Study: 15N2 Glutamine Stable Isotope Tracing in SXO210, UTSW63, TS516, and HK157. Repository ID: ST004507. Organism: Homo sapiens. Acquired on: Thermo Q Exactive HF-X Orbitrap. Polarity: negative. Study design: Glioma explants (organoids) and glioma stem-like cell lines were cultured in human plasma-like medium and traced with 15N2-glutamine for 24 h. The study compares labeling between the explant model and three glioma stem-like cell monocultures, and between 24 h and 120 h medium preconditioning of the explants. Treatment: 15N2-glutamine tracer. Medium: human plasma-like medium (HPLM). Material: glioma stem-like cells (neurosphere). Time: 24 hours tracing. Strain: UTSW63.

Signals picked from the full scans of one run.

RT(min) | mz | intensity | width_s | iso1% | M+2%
1.11 | 293.179 | 6.7e5 | 9 | 22 | -
1.11 | 305.248 | 6.4e5 | 9 | 23 | -
1.11 | 321.174 | 6.4e5 | 7 | - | -
1.11 | 279.163 | 6.4e5 | 5 | - | -
1.11 | 295.137 | 5.5e5 | 8 | - | -
1.11 | 303.233 | 5.3e5 | 9 | 22 | -
1.11 | 269.131 | 5.1e5 | 7 | - | -
1.11 | 267.233 | 4.8e5 | 10 | - | -
1.11 | 752.560 | 4.5e5 | 15 | 47 | -
1.11 | 435.957 | 4.4e5 | 5 | - | -
1.11 | 790.561 | 4.2e5 | 16 | - | -
1.11 | 421.226 | 4.2e5 | 3 | - | -
1.11 | 249.153 | 3.9e5 | 6 | - | -
1.11 | 814.561 | 3.8e5 | 15 | - | -
1.11 | 750.545 | 3.8e5 | 10 | 70 | -
1.11 | 816.576 | 3.8e5 | 15 | 66 | -
1.11 | 171.102 | 3.7e5 | 15 | - | -
1.11 | 183.012 | 3.6e5 | 7 | - | -
1.11 | 277.217 | 3.5e5 | 9 | - | -
1.11 | 719.487 | 3.5e5 | 9 | - | -
1.11 | 766.539 | 3.2e5 | 14 | 44 | -
1.11 | 243.179 | 3.2e5 | 5 | - | -
1.11 | 337.184 | 2.9e5 | 7 | - | -
1.11 | 280.236 | 2.8e5 | 9 | - | -
1.11 | 842.591 | 2.6e5 | 13 | - | -
1.11 | 239.059 | 2.6e5 | 11 | - | -
1.11 | 838.560 | 2.4e5 | 11 | - | -
1.11 | 743.543 | 2.3e5 | 19 | - | -
1.11 | 333.280 | 2.2e5 | 5 | - | -
1.11 | 740.524 | 2.2e5 | 15 | - | -
1.11 | 859.534 | 2.1e5 | 11 | - | -
1.11 | 728.560 | 1.9e5 | 17 | - | -
1.11 | 110.007 | 1.9e5 | 5 | - | -
1.11 | 252.073 | 1.9e5 | 6 | - | -
1.11 | 353.200 | 1.8e5 | 13 | - | -
1.11 | 211.134 | 1.7e5 | 11 | - | -
1.11 | 151.051 | 1.7e5 | 10 | - | -
1.11 | 764.524 | 1.6e5 | 5 | - | -
1.11 | 239.129 | 1.5e5 | 7 | - | -
1.11 | 804.612 | 1.4e5 | 8 | - | -
1.11 | 291.200 | 1.4e5 | 9 | - | -
1.11 | 659.412 | 1.3e5 | 11 | - | -
1.11 | 293.143 | 1.3e5 | 5 | - | -
1.11 | 163.015 | 1.3e5 | 14 | - | -
1.11 | 267.106 | 1.2e5 | 7 | - | -
1.11 | 327.164 | 1.2e5 | 9 | - | -
1.11 | 185.013 | 1.0e5 | 8 | - | -
1.11 | 277.184 | 1.0e5 | 8 | - | -
1.11 | 73.030 | 8.9e4 | 13 | - | -
1.11 | 127.998 | 7.5e4 | 6 | - | -
1.11 | 77.631 | 6.3e4 | 9 | - | -
1.12 | 416.022 | 6.1e5 | 6 | - | -
1.12 | 323.168 | 5.6e5 | 9 | - | -
1.12 | 309.279 | 5.2e5 | 10 | - | -
1.12 | 309.153 | 5.1e5 | 8 | - | -
1.12 | 861.550 | 4.9e5 | 15 | 74 | -
1.12 | 812.545 | 4.8e5 | 18 | 60 | -
1.12 | 269.212 | 4.6e5 | 13 | - | -
1.12 | 863.566 | 4.6e5 | 14 | 60 | -
1.12 | 733.502 | 4.3e5 | 7 | - | -
1.12 | 309.174 | 4.1e5 | 6 | - | -
1.12 | 840.576 | 4.0e5 | 15 | 54 | -
1.12 | 225.186 | 3.7e5 | 11 | - | -
1.12 | 786.529 | 3.6e5 | 19 | - | -
1.12 | 700.528 | 3.2e5 | 14 | 51 | -
1.12 | 299.259 | 2.8e5 | 10 | - | -
1.12 | 299.201 | 2.7e5 | 14 | - | -
1.12 | 724.529 | 2.5e5 | 10 | - | -
1.12 | 224.824 | 2.5e5 | 17 | - | -
1.12 | 836.541 | 2.4e5 | 10 | 48 | -
1.12 | 206.163 | 2.3e5 | 9 | - | -
1.12 | 883.535 | 2.3e5 | 8 | - | -
1.12 | 726.544 | 2.2e5 | 17 | - | -
1.12 | 745.558 | 2.1e5 | 9 | - | -
1.12 | 295.264 | 2.1e5 | 10 | - | -
1.12 | 226.181 | 1.9e5 | 7 | - | -
1.12 | 102.064 | 1.9e5 | 15 | - | -
1.12 | 187.097 | 1.8e5 | 8 | - | -
1.12 | 773.534 | 1.8e5 | 7 | - | -
1.12 | 722.513 | 1.8e5 | 24 | - | -
1.12 | 509.288 | 1.4e5 | 17 | - | -
1.12 | 698.513 | 1.3e5 | 16 | - | -
1.12 | 139.015 | 1.3e5 | 39 | - | -
1.12 | 717.527 | 1.3e5 | 10 | - | -
1.12 | 77.793 | 1.0e5 | 9 | - | -
1.12 | 235.137 | 1.0e5 | 7 | - | -
1.12 | 300.890 | 9.9e4 | 7 | - | -
1.12 | 77.586 | 8.7e4 | 6 | - | -
1.12 | 672.497 | 8.7e4 | 9 | - | -
1.12 | 135.974 | 7.3e4 | 8 | - | -
1.14 | 251.201 | 2.9e5 | 10 | - | -
1.14 | 224.822 | 2.6e5 | 13 | - | -
1.14 | 276.111 | 2.5e5 | 6 | - | -
1.14 | 96.960 | 2.4e5 | 8 | - | -
1.14 | 239.201 | 1.9e5 | 13 | - | -
1.14 | 688.492 | 1.3e5 | 15 | 57 | -
1.14 | 847.626 | 1.3e5 | 10 | - | -
1.14 | 218.010 | 1.3e5 | 49 | - | -
1.14 | 810.529 | 1.2e5 | 19 | - | -
1.14 | 337.205 | 1.1e5 | 14 | - | -
